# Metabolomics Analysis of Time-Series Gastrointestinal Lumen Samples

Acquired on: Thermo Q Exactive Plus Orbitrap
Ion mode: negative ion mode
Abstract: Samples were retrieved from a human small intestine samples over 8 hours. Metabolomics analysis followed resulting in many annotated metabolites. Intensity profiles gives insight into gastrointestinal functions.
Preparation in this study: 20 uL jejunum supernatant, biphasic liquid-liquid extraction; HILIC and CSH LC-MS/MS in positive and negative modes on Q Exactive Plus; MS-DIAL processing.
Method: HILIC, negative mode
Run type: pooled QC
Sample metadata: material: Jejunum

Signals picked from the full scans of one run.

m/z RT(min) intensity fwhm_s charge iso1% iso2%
129.0176 5.19 3.1e5 5 - - -
323.6209 5.20 1.6e5 2 2 27 -
85.0278 5.20 1.1e5 4 - - -
115.0133 5.21 2.4e5 3 - - -
140.9844 5.21 8.9e4 12 - - -
111.0071 5.21 2.4e5 2 - - -
201.0251 5.22 2.8e5 3 1 6 -
158.0191 5.22 2.3e5 3 1 4 6
115.0135 5.22 2.2e5 2 - - -
184.0600 5.24 5.4e5 6 1 10 -
390.2384 5.24 2.2e5 3 1 21 -
99.0071 5.25 4.4e5 3 - - -
171.9454 5.25 1.1e5 13 - - -
157.0102 5.26 1.2e5 7 - - -
129.0177 5.26 2.8e5 2 - - -
524.2670 5.26 2.0e5 3 1 34 -
115.9190 5.26 1.7e5 17 - - -
281.0867 5.26 1.2e5 5 1 14 -
85.0279 5.26 1.1e5 3 - - -
133.0297 5.27 1.0e5 17 - - -
75.0071 5.28 9.5e4 19 - - -
243.9669 5.28 8.7e4 19 - - -
224.0606 5.29 3.7e5 4 2 22 -
534.2488 5.30 2.7e5 4 - - -
197.8065 5.30 2.7e5 3 - - -
195.8094 5.30 2.0e5 3 - - -
171.8299 5.30 1.4e5 3 - - -
199.8035 5.30 1.3e5 3 - - -
257.8181 5.30 9.7e4 3 - - -
512.7682 5.31 3.1e5 2 - - -
169.8324 5.31 2.7e5 3 - - -
167.8351 5.31 2.5e5 3 - - -
160.8404 5.31 2.5e5 3 - - -
162.8374 5.31 2.3e5 2 - - -
128.0665 5.31 1.8e5 3 - - -
515.2664 5.31 1.7e5 3 1 17 -
75.0071 5.32 3.4e5 4 - - -
254.6218 5.32 1.6e5 3 2 35 -
535.2521 5.32 9.0e4 4 - - -
277.0949 5.33 2.5e5 3 1 11 36
103.0020 5.33 5.7e5 2 1 5 -
228.0865 5.33 3.2e5 3 1 9 -
304.1138 5.33 1.2e5 2 - - -
295.0294 5.34 3.3e5 3 1 12 -
483.2443 5.34 2.6e5 2 1 21 -
99.0071 5.34 2.5e5 2 - - -
615.3669 5.34 1.5e5 3 1 39 -
433.1448 5.34 1.3e5 2 1 18 -
500.2936 5.34 1.2e5 5 - - -
500.2840 5.34 1.0e5 5 1 37 -
345.1289 5.34 9.3e4 2 - - -
103.0020 5.35 4.5e5 6 - - -
203.1585 5.35 4.1e5 4 1 7 -
129.0176 5.36 2.9e5 8 - - -
155.0333 5.36 1.2e5 5 - - -
263.0398 5.37 4.5e5 4 1 12 -
238.1284 5.37 2.0e5 3 - - -
462.2846 5.37 2.8e5 4 1 34 -
65.0129 5.37 2.0e5 2 - - -
282.1547 5.37 1.8e5 3 1 11 -
157.0102 5.37 1.8e5 8 - - -
201.0366 5.37 1.5e5 4 - - -
282.0536 5.37 8.7e4 5 - - -
111.0071 5.38 2.3e5 10 - - -
184.0731 5.38 9.5e4 4 - - -
99.0071 5.38 4.5e5 6 - - -
65.0129 5.38 1.9e5 9 - - -
449.2529 5.39 2.2e5 4 1 27 -
87.0071 5.40 3.9e5 3 - - -
504.3315 5.41 5.8e5 3 1 34 6
115.0191 5.41 3.9e5 2 - - -
225.0684 5.41 1.5e5 4 2 19 -
506.3104 5.41 9.6e4 3 1 30 -
112.9840 5.41 4.3e5 11 - - -
276.0349 5.42 1.4e5 6 1 19 -
87.0071 5.43 3.9e5 5 1 4 14
612.3289 5.43 1.5e5 3 1 34 -
221.0825 5.43 1.2e5 5 - - -
241.0917 5.44 5.5e5 4 1 8 -
285.1180 5.44 4.8e5 5 1 14 -
229.0472 5.44 2.2e5 3 1 7 32
293.1038 5.44 1.2e5 5 - - -
588.3290 5.45 4.1e5 3 1 34 -
136.8614 5.45 2.8e5 7 - - -
297.1178 5.45 2.0e5 3 1 12 -
351.0920 5.45 1.9e5 4 1 14 8
341.0631 5.45 1.6e5 4 - - -
84.0074 5.45 1.4e5 6 - - -
287.0891 5.45 1.3e5 3 - - -
165.0177 5.45 1.0e5 6 - - -
134.8635 5.46 6.7e5 7 - - -
112.9839 5.46 4.4e5 3 - - -
115.0191 5.46 3.7e5 5 - - -
61.9867 5.46 3.0e5 5 - - -
116.9269 5.46 2.3e5 14 - - -
590.3449 5.46 1.4e5 3 1 37 -
133.0489 5.46 1.3e5 8 - - -
254.0142 5.46 1.2e5 5 - - -
144.9218 5.46 1.0e5 13 - - -
156.0762 5.46 9.9e4 3 - - -
509.3100 5.46 8.7e4 7 - - -
568.3585 5.46 8.7e4 3 1 27 -
201.0521 5.47 6.4e5 2 1 7 31
255.1074 5.47 3.0e5 3 1 11 -
300.6364 5.47 2.5e5 3 2 33 -
211.0809 5.48 6.5e5 3 1 10 -
566.3445 5.48 5.6e5 3 1 32 -
119.0333 5.48 2.0e5 3 - - -
191.0718 5.48 1.3e5 2 - - -
497.2871 5.48 3.3e5 3 - - -
197.8064 5.48 1.6e5 2 - - -
162.8374 5.48 1.5e5 4 - - -
160.8404 5.48 1.5e5 5 - - -
195.8093 5.48 1.3e5 2 - - -
99.0071 5.48 1.2e5 2 - - -
169.8323 5.49 2.3e5 2 - - -
167.8351 5.49 1.9e5 2 - - -
87.0071 5.49 1.5e5 2 - - -
171.8298 5.49 1.2e5 2 - - -
134.8930 5.49 8.7e4 3 - - -
564.3282 5.50 5.8e5 3 1 28 -
100.9319 5.50 4.3e5 12 - - -
540.3293 5.52 6.8e5 3 1 31 -
598.2130 5.52 1.2e5 4 - - -
124.8254 5.52 4.1e5 4 - - -
125.0708 5.52 1.3e5 4 - - -
495.2399 5.53 2.5e5 2 - - -
480.2772 5.53 1.9e5 3 1 35 -
125.0733 5.53 1.8e5 4 - - -
246.0737 5.54 1.3e5 2 - - -
483.2727 5.55 3.7e5 3 - - -
566.2756 5.55 2.3e5 7 - - -
331.0119 5.55 1.4e5 3 - - -
588.3292 5.56 2.9e5 3 1 39 -
171.8300 5.56 1.3e5 2 - - -
464.2996 5.56 4.9e5 4 1 36 -
100.9319 5.56 3.7e5 2 - - -
169.8323 5.56 1.8e5 3 - - -
167.8351 5.56 1.7e5 3 - - -
590.3442 5.56 1.2e5 2 1 32 -
339.0918 5.56 1.1e5 3 - - -
132.8662 5.58 7.2e5 3 - - -
164.0562 5.58 3.0e5 2 - - -
119.0333 5.58 1.6e5 5 - - -
554.3139 5.58 4.5e5 3 1 31 15
62.9274 5.58 9.5e4 2 - - -
226.9951 5.59 6.0e5 3 1 8 33
115.0191 5.59 3.1e5 3 - - -
248.0950 5.59 2.0e5 3 1 11 -
112.9839 5.60 2.9e5 2 - - -
115.0191 5.61 3.1e5 2 - - -
463.2335 5.61 3.1e5 3 1 27 -
584.3549 5.61 1.0e5 3 1 32 -
480.3081 5.62 3.0e5 2 1 28 7
135.0820 5.62 2.5e5 2 - - -
60.1482 5.62 2.2e5 2 - - -
530.3002 5.62 2.0e5 3 1 29 -
135.0853 5.62 1.2e5 3 - - -
328.1606 5.62 9.5e4 2 2 36 -
478.2922 5.62 4.4e5 2 1 29 -
484.2721 5.63 2.1e5 3 1 29 -
540.0993 5.63 9.9e4 3 1 26 -
356.2541 5.63 3.7e5 3 1 16 -
392.2308 5.63 1.6e5 3 1 26 32
248.0789 5.63 1.2e5 4 2 40 -
286.6208 5.63 2.5e5 2 2 33 -
60.0377 5.63 2.3e5 1 - - -
562.3131 5.63 1.4e5 3 - - -
727.3529 5.63 1.1e5 3 1 38 -
292.6209 5.64 3.3e5 2 2 29 -
61.8146 5.65 6.0e5 3 - - -
559.3293 5.65 2.4e5 3 1 19 -
61.9261 5.65 1.9e5 3 - - -
139.0821 5.65 1.9e5 3 - - -
61.8156 5.65 1.8e5 3 - - -
514.2825 5.65 6.2e5 3 1 30 4
507.2216 5.65 6.0e5 2 1 27 6
526.3132 5.65 2.8e5 2 1 28 -
139.0856 5.65 8.9e4 3 - - -
100.9320 5.66 3.3e5 13 - - -
560.2338 5.66 1.9e5 3 1 31 -
61.9867 5.66 1.6e5 3 - - -
169.8324 5.66 1.2e5 2 - - -
167.8351 5.66 1.0e5 2 - - -
280.6108 5.67 5.4e5 2 2 36 -
154.0354 5.67 3.5e5 2 - - -
647.3784 5.67 1.4e5 3 1 38 -
129.0176 5.68 1.5e5 8 - - -
243.0433 5.68 6.9e5 4 1 8 5
61.9868 5.68 2.3e5 1 - - -
115.0191 5.69 2.9e5 4 - - -
512.2975 5.69 4.9e5 2 1 25 4
228.9923 5.69 3.4e5 31 - - -
529.3002 5.69 2.3e5 2 1 37 -
142.9970 5.69 2.2e5 8 - - -
281.0503 5.69 1.8e5 8 - - -
474.2608 5.69 1.4e5 2 1 27 -
276.0350 5.69 9.2e4 18 - - -
103.0020 5.70 1.6e5 14 - - -
87.0071 5.70 1.1e5 17 - - -
